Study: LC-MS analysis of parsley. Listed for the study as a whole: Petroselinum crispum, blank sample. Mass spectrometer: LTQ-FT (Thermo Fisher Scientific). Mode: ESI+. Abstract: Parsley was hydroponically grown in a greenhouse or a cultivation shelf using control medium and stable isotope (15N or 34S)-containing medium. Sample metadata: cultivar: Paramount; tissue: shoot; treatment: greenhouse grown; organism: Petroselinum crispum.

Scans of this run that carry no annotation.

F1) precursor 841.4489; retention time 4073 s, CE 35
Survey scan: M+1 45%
#Mass	intensity
825.3226	12
807.4454	17
789.3587	8
754.0423	6
681.4739	100
680.5085	34
679.3031	9
663.3809	7
592.4672	28
591.5825	13

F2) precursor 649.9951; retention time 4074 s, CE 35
#Mass	intensity
632.4764	25
631.6888	39
630.6777	35
605.2979	50
603.4012	42
584.6854	38
531.9991	27
487.4233	41
470.8892	22
271.0109	100

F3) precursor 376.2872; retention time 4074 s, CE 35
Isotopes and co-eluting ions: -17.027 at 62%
#Mass	intensity
359.0096	33
358.1057	100
340.6888	45
332.3038	47
331.2628	16
312.1924	20
298.2493	19
179.0511	13
123.0840	25
120.0901	16

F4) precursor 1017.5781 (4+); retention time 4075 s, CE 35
#Mass	intensity
1155.3530	57
1063.4319	66
999.2787	100
971.1932	95
917.3700	52
855.5237	91
837.2926	71
817.6633	50
814.0615	49
747.3067	51

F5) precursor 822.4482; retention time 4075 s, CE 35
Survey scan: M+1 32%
#Mass	intensity
804.1032	100
786.1448	19
776.4611	15
765.5601	41
753.8507	53
731.7194	26
644.3707	16
625.5592	21
607.4963	82
463.4521	96

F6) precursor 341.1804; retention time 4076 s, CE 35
#Mass	intensity
323.2301	100
305.2148	3
295.1263	2
283.0572	2
271.1273	2
247.2231	4
182.9614	3
146.8975	3
135.0969	4
121.0399	3

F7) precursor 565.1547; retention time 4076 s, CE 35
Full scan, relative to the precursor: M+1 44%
#Mass	intensity
547.2642	2
528.9816	3
433.0209	44
403.1671	5
400.1983	2
335.2833	1
317.1751	1
283.1592	1
271.1173	100

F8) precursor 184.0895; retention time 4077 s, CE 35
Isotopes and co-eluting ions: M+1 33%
#Mass	intensity
166.0420	100
156.0229	8
147.9599	49
142.9516	13
141.8387	4
139.9158	3
138.0055	12
129.8555	5
123.9862	7
104.8923	3

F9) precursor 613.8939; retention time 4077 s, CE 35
#Mass	intensity
597.7889	76
596.1266	43
595.3020	100
581.9719	58
578.0441	51
576.9753	52
469.3227	46
423.3840	50
411.1235	40
304.3058	46

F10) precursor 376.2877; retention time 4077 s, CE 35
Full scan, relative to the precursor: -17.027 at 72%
#Mass	intensity
361.1007	21
359.2788	96
358.1296	100
357.4181	14
330.8604	13
317.2152	14
315.1930	20
271.0743	16
194.0713	23
184.9498	14

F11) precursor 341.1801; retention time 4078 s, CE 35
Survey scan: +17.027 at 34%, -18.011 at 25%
#Mass	intensity
323.2994	100
299.3041	3
247.2796	6
245.1582	5
217.0137	3
163.0208	2
161.0397	3
146.9940	3
135.0593	5
121.0504	3

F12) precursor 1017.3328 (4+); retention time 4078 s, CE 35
#Mass	intensity
1209.2601	50
1155.2452	50
970.8408	46
883.4167	68
855.1411	100
837.2502	94
708.4256	57
690.3690	54
623.5162	47
360.0812	58

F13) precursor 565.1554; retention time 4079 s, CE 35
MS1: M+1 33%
#Mass	intensity
547.3301	4
546.6179	3
529.0936	1
433.0331	38
403.1717	3
316.9475	2
271.0416	100

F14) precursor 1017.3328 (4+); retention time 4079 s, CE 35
#Mass	intensity
1394.5317	33
1269.0056	64
1120.3441	35
907.8018	37
888.4998	49
878.4114	80
855.0806	100
837.7423	36
693.2728	30
308.1182	75

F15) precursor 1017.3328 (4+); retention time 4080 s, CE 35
#Mass	intensity
998.3003	23
926.5721	16
925.8177	16
854.8599	19
854.2480	100
759.1057	30
726.2849	24
708.1749	19
623.5682	17
308.5453	37

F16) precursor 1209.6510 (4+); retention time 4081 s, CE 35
#Mass	intensity
1477.0983	32
1476.0092	100
1470.9751	16
1469.9500	21
1452.5846	9
1426.9749	23
1393.7157	13
1349.5873	18
1261.1160	49
1217.1804	10

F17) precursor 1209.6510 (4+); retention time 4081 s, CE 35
#Mass	intensity
1475.7523	100
1471.4697	35
1426.8649	45
1393.0856	24
1260.9753	39
1163.2390	50
1066.2886	15
1054.5216	16
1047.4973	27
918.3715	37

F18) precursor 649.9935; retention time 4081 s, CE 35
#Mass	intensity
632.5783	31
631.6773	100
606.6196	48
601.5739	39
567.9947	36
517.0289	32
487.4252	39
402.1995	38
367.0579	34
271.1591	91

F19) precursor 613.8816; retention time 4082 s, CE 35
#Mass	intensity
604.6100	24
596.3472	66
595.2299	100
581.3934	22
570.5768	20
553.1509	43
481.5203	18
455.3528	34
431.0748	17
367.3884	23

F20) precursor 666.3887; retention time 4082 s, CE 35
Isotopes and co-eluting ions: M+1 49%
#Mass	intensity
590.2783	3
541.1511	100
540.3555	6
498.9388	11
366.8657	5
365.0646	3
323.0470	8
278.9215	15
234.9791	13
191.0574	8

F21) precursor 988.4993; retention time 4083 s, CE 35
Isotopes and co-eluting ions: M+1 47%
#Mass	intensity
970.4755	6
904.5780	3
859.3357	9
841.2418	8
826.3392	100
808.4333	9
790.4330	3
751.5894	3
697.2432	11
679.3574	51

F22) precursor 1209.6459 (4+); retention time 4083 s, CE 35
#Mass	intensity
1475.8387	100
1442.1115	7
1426.7875	15
1393.2408	9
1355.5726	10
1260.8990	13
1117.9561	7
1104.8329	9
1047.0364	9
1037.4988	15

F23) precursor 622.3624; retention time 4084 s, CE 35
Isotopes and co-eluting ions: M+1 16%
#Mass	intensity
604.5385	2
592.3456	1
587.3408	1
497.1636	100
496.3640	4
454.9058	7
322.9639	6
279.0075	5
234.9159	16
191.0387	13

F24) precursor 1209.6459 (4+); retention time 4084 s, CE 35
#Mass	intensity
1836.2650	10
1475.9219	100
1470.0587	19
1437.1071	15
1426.8607	29
1393.2540	60
1355.5707	23
1261.2603	28
1054.6841	12
657.7869	11

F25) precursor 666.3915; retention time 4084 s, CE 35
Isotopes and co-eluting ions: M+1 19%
#Mass	intensity
648.1461	4
541.0635	100
498.9971	7
410.9642	2
367.1661	5
365.3167	2
323.0725	8
279.0558	7
235.0083	14
191.0557	7

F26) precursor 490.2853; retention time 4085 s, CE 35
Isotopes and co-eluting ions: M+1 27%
#Mass	intensity
472.2846	4
454.8328	4
453.9460	3
365.0872	100
235.0159	3
184.0281	1
147.0085	2

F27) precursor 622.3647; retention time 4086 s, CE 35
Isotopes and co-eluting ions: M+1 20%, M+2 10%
#Mass	intensity
604.1838	3
497.1249	100
454.9846	9
453.1609	2
367.0595	2
323.0151	5
279.0644	7
276.7648	1
234.9475	18
190.9586	11

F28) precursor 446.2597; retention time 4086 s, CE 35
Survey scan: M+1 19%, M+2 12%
#Mass	intensity
429.0442	23
428.1866	28
410.6964	22
409.7839	6
359.9369	2
339.2148	2
337.1708	3
321.0301	100
295.1691	2
181.2250	3

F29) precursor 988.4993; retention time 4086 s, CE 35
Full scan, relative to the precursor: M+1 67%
#Mass	intensity
970.6533	3
913.5392	3
859.2598	6
841.3098	10
826.3409	100
808.4092	11
697.4155	13
679.5145	47
678.8861	5
661.5592	5

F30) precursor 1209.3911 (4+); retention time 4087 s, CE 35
#Mass	intensity
1476.2583	100
1470.2721	36
1427.2554	29
1421.4995	18
1393.6270	17
1355.7262	18
1261.6318	34
1255.3257	12
1055.4048	12
1036.5912	14

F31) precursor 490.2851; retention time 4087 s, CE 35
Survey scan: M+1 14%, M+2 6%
#Mass	intensity
473.3131	1
472.5416	1
471.9222	2
454.3603	4
365.1418	100
235.0201	2
146.9091	2

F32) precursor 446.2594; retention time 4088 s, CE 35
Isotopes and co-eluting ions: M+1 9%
#Mass	intensity
430.6627	1
429.2526	7
428.4344	22
410.6809	20
409.9176	4
400.0739	2
383.2992	2
373.1339	2
321.0608	100
182.1691	2

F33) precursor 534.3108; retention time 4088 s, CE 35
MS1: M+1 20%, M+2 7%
#Mass	intensity
516.3962	1
498.7328	1
409.0366	100
367.1157	9
278.9677	6
234.9706	3
191.0150	8

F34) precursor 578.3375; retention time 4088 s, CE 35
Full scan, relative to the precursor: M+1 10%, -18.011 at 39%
#Mass	intensity
561.1698	1
560.2525	2
453.0640	100
411.0013	10
322.8301	1
278.8692	7
235.0943	11
191.0037	11

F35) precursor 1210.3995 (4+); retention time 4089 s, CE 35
#Mass	intensity
1476.9877	18
1476.1886	100
1470.3013	40
1427.3645	29
1393.7576	39
1357.5780	16
1355.5947	15
1261.6249	15
1168.6440	13
1102.9388	18

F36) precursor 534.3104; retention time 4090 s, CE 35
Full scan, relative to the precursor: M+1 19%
#Mass	intensity
409.1366	100
367.1780	7
278.9961	3
234.9930	3
191.0145	7

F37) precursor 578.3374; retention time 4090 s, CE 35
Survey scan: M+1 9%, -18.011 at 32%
#Mass	intensity
560.4891	1
559.6539	1
453.0469	100
411.0980	10
321.0013	1
279.0037	6
234.9078	8
191.0434	9

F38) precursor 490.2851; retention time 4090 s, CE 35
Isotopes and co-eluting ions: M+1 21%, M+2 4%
#Mass	intensity
474.0971	2
473.1145	4
455.8231	3
455.0935	4
417.2107	2
366.0714	100
365.0449	40
361.4098	1
235.0056	2
147.0126	3

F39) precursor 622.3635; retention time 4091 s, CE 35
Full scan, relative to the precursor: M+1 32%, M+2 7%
#Mass	intensity
605.3101	4
498.0713	100
497.0950	33
456.0629	9
323.0909	5
279.9746	6
236.0195	8
235.0926	9
191.9086	6
190.9253	10

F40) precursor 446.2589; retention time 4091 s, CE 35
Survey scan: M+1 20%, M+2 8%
#Mass	intensity
420.4597	4
412.1062	4
411.3157	15
401.1947	9
369.1250	3
322.1699	100
320.9924	24
311.3212	20
301.2841	3
255.1391	3

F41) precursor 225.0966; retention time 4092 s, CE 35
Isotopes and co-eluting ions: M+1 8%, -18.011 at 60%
#Mass	intensity
209.0964	41
207.0315	100
197.1145	9
189.1551	26
183.9810	26
182.8795	16
179.0334	18
164.9886	17
160.9313	10
104.9158	13

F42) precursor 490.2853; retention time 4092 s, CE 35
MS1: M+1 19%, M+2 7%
#Mass	intensity
474.2861	2
473.1800	6
454.5023	1
366.1427	100
365.0613	44
235.0746	1
148.0579	1
147.0299	1

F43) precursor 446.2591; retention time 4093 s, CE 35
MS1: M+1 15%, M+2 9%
#Mass	intensity
429.9626	31
429.1720	26
411.7148	22
410.7359	9
403.4256	8
401.3394	11
389.0990	5
322.2123	100
321.2439	45
169.0379	6

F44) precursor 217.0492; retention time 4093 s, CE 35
#Mass	intensity
201.9316	100
199.2345	2
189.0318	23
185.0611	37
173.0791	18
169.1363	1
161.0260	6
158.0127	2
117.0500	2
114.9529	2

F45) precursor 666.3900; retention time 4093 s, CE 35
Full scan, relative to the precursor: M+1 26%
#Mass	intensity
542.0849	100
540.9861	36
535.2272	6
500.1200	10
367.8911	6
323.1467	9
287.2301	12
279.0008	12
235.0590	9
192.1062	5

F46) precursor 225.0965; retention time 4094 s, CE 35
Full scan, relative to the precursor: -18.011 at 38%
#Mass	intensity
209.1126	33
208.1053	15
206.9816	100
197.0461	15
189.0240	20
183.9555	30
182.9583	16
179.0684	13
164.9413	7
104.8577	9

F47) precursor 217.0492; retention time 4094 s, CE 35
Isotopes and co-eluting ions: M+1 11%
#Mass	intensity
201.9915	100
199.1810	2
189.0125	23
185.0083	38
173.0344	18
161.0422	6
157.9987	1
145.0977	2
117.0552	2
115.0020	2

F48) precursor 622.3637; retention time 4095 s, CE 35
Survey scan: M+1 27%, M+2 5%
#Mass	intensity
605.2105	4
498.0641	100
497.0217	36
454.9769	4
322.9311	7
278.9191	5
236.0688	6
234.9513	7
191.9654	4
191.0825	13

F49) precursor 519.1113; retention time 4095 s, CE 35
#Mass	intensity
501.2857	3
500.5493	1
475.1436	4
433.0642	22
365.1058	1
271.0627	100

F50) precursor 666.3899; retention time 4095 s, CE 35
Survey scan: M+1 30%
#Mass	intensity
649.3561	18
542.1751	100
541.1483	39
535.2491	11
322.9713	11
287.1030	15
278.9641	13
235.8988	9
234.8718	15
191.0306	10

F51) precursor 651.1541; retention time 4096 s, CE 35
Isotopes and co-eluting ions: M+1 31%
#Mass	intensity
632.7869	1
565.1359	5
519.2007	62
501.1330	1
475.0320	3
433.1527	5
403.0928	1
271.0760	100

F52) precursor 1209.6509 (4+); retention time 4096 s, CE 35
#Mass	intensity
1899.9579	27
1601.5846	28
1542.0995	28
1475.7395	100
1173.0664	46
1163.1084	28
1086.7139	32
1079.2816	29
1029.3370	60
774.0483	33

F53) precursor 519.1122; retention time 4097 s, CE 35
#Mass	intensity
501.0493	4
475.1305	5
433.0854	25
271.0295	100

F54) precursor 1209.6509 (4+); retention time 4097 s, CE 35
#Mass	intensity
1476.5695	100
1470.5035	45
1463.8660	12
1393.9749	84
1261.7709	55
1255.3213	22
1163.7166	14
1155.2759	16
1094.2404	14
1054.6350	15

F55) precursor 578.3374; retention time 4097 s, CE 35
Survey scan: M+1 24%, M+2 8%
#Mass	intensity
561.4813	3
454.1370	100
453.1585	50
412.0642	8
410.9541	5
279.8569	4
278.9826	5
236.1247	5
235.1067	4
190.9518	13

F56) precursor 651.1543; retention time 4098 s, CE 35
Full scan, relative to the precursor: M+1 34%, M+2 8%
#Mass	intensity
565.1948	6
519.0676	73
501.1044	2
475.1336	4
433.0422	6
403.1620	2
313.2048	1
271.0194	100

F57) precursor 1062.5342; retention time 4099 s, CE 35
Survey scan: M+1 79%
#Mass	intensity
1044.2872	100
1026.3467	56
958.1991	2
899.9946	3
882.4812	2
864.3322	9
735.2675	3
702.2707	2
567.0806	2
358.4135	2

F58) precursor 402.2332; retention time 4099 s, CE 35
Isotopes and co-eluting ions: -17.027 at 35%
#Mass	intensity
385.1906	51
384.2586	100
370.9055	12
366.3485	15
342.2490	13
325.2559	24
270.1536	12
268.1619	17
209.1245	12
167.0198	21

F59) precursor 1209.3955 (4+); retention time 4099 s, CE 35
#Mass	intensity
1478.3834	23
1475.7518	62
1274.3906	51
1165.6658	100
1153.5260	44
1077.2202	28
1047.4004	88
1046.4249	50
1003.2891	63
743.5377	35

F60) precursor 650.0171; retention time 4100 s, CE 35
#Mass	intensity
632.3250	54
617.1859	39
613.5134	29
531.2902	36
488.4697	100
475.2925	27
463.2497	32
459.1819	27
370.3927	27
270.9811	79

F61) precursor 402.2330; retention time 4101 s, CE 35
#Mass	intensity
384.9807	81
384.2097	100
356.9920	13
356.2110	12
353.3198	16
346.2837	12
335.2675	15
299.1911	13
229.9485	13
208.9658	15

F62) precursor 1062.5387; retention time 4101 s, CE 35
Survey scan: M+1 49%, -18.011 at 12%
#Mass	intensity
1044.3112	100
1026.3477	44
1008.6511	2
927.8434	1
900.1066	6
897.5729	2
882.3557	6
864.4276	5
308.3479	2

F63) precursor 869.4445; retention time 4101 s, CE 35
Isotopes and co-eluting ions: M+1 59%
#Mass	intensity
851.3359	2
833.3547	6
815.3138	5
797.2651	2
749.3281	2
731.3181	4
707.3824	100
689.2968	11
618.2979	20
586.4004	6

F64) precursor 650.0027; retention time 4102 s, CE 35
#Mass	intensity
640.5170	33
631.4067	48
609.6714	28
547.2719	36
513.2504	27
488.3802	100
452.2700	37
444.2469	25
333.1864	26
271.1295	63

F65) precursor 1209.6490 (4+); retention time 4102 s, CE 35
#Mass	intensity
1476.7472	100
1472.1129	15
1470.6556	25
1380.6261	12
1261.7092	83
1239.9912	11
1163.9119	18
1163.1309	14
1055.9824	12
959.9141	10

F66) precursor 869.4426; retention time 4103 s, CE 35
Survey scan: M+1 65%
#Mass	intensity
851.4636	3
833.4372	6
815.3823	4
749.3292	2
731.3878	2
707.4028	100
689.3237	12
672.4835	3
618.3945	17
586.4578	8

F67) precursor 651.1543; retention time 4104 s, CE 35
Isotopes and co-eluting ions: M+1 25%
#Mass	intensity
634.0543	5
566.1435	8
520.1971	95
519.0539	23
501.9850	3
476.2109	5
434.0583	5
404.0892	4
272.1443	95
271.0704	100

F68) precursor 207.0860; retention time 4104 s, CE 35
#Mass	intensity
188.9509	100
177.0230	32
161.0121	8
150.9554	63
148.9766	8
144.9411	20
133.0083	26
128.8644	24
111.0518	8
89.0247	10

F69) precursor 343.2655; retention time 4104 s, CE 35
#Mass	intensity
325.2552	100
307.3048	3
247.2771	2

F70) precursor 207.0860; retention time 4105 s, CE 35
#Mass	intensity
189.0991	100
177.0361	26
175.9967	11
151.0786	64
146.8651	19
145.0497	17
132.9799	33
128.9380	26
110.9173	7
88.9682	12

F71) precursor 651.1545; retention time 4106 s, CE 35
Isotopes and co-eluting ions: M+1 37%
#Mass	intensity
634.2291	5
633.2253	3
566.1225	9
520.0629	95
519.2245	40
476.3519	3
434.0821	7
404.3123	3
272.1562	100
271.0365	89

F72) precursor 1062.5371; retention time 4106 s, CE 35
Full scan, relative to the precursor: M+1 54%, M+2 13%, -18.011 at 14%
#Mass	intensity
1045.3252	100
1040.1052	2
1027.3088	38
1026.6411	4
1009.6477	2
943.5126	2
901.3641	2
846.9637	1
837.5507	3
815.2963	3

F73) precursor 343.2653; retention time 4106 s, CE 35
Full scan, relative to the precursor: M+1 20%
#Mass	intensity
325.2161	100
307.1707	4
297.0583	1
269.1151	1
247.1469	1
240.2162	1

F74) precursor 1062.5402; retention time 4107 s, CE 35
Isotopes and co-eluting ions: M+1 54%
#Mass	intensity
1045.3376	100
1027.4843	43
965.4905	2
959.2650	6
916.1368	3
901.4139	4
898.2764	2
865.5934	7
864.7842	10
707.5252	2

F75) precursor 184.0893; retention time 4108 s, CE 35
#Mass	intensity
165.9673	100
155.8864	12
148.0258	34
142.9758	15
141.9008	5
140.0513	8
138.0020	11
130.0036	10
112.0962	5
85.8648	4

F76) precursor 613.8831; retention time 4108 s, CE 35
#Mass	intensity
595.2734	94
581.3110	62
567.5438	66
556.2274	100
524.5191	51
522.3851	62
441.2435	57
395.0966	50
352.8306	57
292.9875	56

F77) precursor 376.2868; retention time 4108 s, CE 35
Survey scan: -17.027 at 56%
#Mass	intensity
359.3741	87
341.2274	85
340.3017	44
331.3637	75
330.3118	43
308.3253	45
287.9527	40
263.2220	53
125.0596	51
113.0294	100

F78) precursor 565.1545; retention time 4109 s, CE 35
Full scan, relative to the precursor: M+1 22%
#Mass	intensity
547.3749	2
546.3969	3
530.2063	1
529.2185	2
505.3758	2
432.9852	38
403.1031	2
271.0154	100

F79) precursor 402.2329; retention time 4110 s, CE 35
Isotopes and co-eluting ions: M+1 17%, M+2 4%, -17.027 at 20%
#Mass	intensity
386.2130	18
385.2548	100
371.2398	29
357.4074	12
345.1620	14
331.2554	10
329.0352	27
328.3053	12
271.2673	20
255.2128	16

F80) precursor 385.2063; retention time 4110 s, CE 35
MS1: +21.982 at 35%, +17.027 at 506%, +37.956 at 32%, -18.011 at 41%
#Mass	intensity
367.3185	100
349.2644	24
327.1848	18
325.1195	33
311.2223	31
309.3737	34
254.9452	41
253.0885	30
237.0611	27
180.9613	19

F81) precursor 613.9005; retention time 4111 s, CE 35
#Mass	intensity
596.4954	23
595.2454	100
585.3074	21
555.3710	26
526.5255	21
485.3463	25
469.4555	22
467.1296	29
423.7678	22
295.1063	30

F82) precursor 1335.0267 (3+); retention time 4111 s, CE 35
#Mass	intensity
1616.7811	100
1487.2743	14
1475.2772	65
1419.2814	16
1418.6055	35
1369.1329	50
1168.4121	15
1167.2098	20
1036.0690	24
771.1001	20

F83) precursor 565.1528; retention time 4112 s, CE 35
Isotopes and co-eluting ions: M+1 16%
#Mass	intensity
547.2795	3
546.3536	3
529.0406	2
505.3011	1
433.1222	48
415.2219	1
403.2444	3
271.0488	100

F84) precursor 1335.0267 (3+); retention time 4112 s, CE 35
#Mass	intensity
1941.1741	56
1616.5856	44
1369.0251	100
1314.6809	29
1295.5868	58
1280.3315	40
1266.5649	37
1186.2064	31
1172.1772	29
1072.4811	57

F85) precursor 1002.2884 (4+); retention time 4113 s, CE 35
#Mass	intensity
1369.4061	15
1130.0037	25
1080.2937	17
984.6333	24
952.5343	18
872.3827	15
840.3777	50
839.4182	100
838.2528	24
822.7209	16

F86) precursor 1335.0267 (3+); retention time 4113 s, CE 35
#Mass	intensity
1617.8754	41
1617.2306	38
1475.9872	100
1419.4824	44
1370.2590	20
1369.5023	45
1267.1339	9
1167.2780	10
1127.9521	10
1036.2168	21

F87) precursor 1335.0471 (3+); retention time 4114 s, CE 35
#Mass	intensity
1617.3788	31
1616.6450	64
1475.1534	100
1418.6741	42
1369.2312	79
1266.1777	13
1167.2651	28
1036.1282	22
771.1617	24
624.0992	14

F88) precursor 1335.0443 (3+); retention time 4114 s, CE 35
#Mass	intensity
1617.1471	86
1475.7275	100
1475.0813	37
1418.9473	55
1369.5387	84
1266.2382	14
1214.7163	12
1167.2983	13
1037.3079	12
770.9121	22

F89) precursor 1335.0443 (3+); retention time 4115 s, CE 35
#Mass	intensity
1617.3643	39
1475.1758	100
1418.7115	76
1369.4446	27
1314.6873	17
1172.4993	30
1078.1886	34
868.2849	14
606.5363	13
491.3912	12

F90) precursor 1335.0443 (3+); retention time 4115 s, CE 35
#Mass	intensity
1618.0294	34
1617.2399	59
1476.2916	65
1475.6010	100
1419.7556	36
1418.9646	41
1369.9821	46
1167.3730	26
1036.0969	20
771.1205	33

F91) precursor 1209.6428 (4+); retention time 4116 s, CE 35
#Mass	intensity
1523.0858	29
1476.7776	46
1475.7974	100
1459.9180	52
1441.4871	36
1427.3892	30
1426.5747	30
1261.7168	30
1261.0066	31
1054.4476	28

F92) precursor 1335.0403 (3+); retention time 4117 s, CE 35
#Mass	intensity
1748.1229	9
1617.1320	63
1476.5819	9
1475.5658	100
1419.2435	44
1369.5560	63
1266.5312	15
1167.0535	11
1036.0649	26
770.9407	24

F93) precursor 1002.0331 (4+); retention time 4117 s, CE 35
#Mass	intensity
1214.4392	22
1165.5023	21
1129.3728	20
1127.1658	27
1080.0376	35
982.9788	22
872.7643	21
839.4252	100
838.2386	25
692.5646	23

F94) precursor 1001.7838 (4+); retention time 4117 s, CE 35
#Mass	intensity
1214.7504	30
1078.3251	13
957.3716	15
947.4966	10
872.2003	20
839.3792	100
768.6735	11
709.8738	12
692.5699	17
501.3916	10

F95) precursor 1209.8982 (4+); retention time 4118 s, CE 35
#Mass	intensity
1568.4932	17
1476.0039	100
1463.8500	47
1459.6285	53
1435.2272	20
1393.1554	66
1261.0331	39
1190.9860	23
987.5924	20
885.7976	18

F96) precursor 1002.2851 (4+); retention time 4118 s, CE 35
#Mass	intensity
1214.9374	43
1166.1416	45
1129.9904	42
1080.9058	47
1078.6025	69
913.9204	36
872.3979	27
840.3926	46
839.4208	100
779.4774	24

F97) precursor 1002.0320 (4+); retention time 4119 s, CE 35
#Mass	intensity
1214.7025	36
1165.3235	29
1080.0017	25
1078.7075	17
983.2090	16
872.2157	19
839.4580	100
838.5645	35
771.0070	31
508.9355	21

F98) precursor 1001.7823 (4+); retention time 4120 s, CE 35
#Mass	intensity
983.0535	45
978.1633	27
917.6254	27
839.5626	100
838.6516	92
821.3059	31
692.4716	31
631.2234	26
583.7990	26
514.1258	28

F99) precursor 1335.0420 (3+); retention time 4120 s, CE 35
#Mass	intensity
1753.8397	44
1475.4093	83
1278.9298	75
1236.3469	57
1064.7019	38
1008.3916	55
1004.6318	47
957.4204	36
864.9561	100
624.0837	45

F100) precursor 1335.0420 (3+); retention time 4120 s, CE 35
#Mass	intensity
1618.5815	25
1617.7642	66
1476.6979	96
1475.9147	100
1420.3655	16
1419.5498	45
1370.3680	68
1267.2653	17
1036.1046	22
771.0162	19
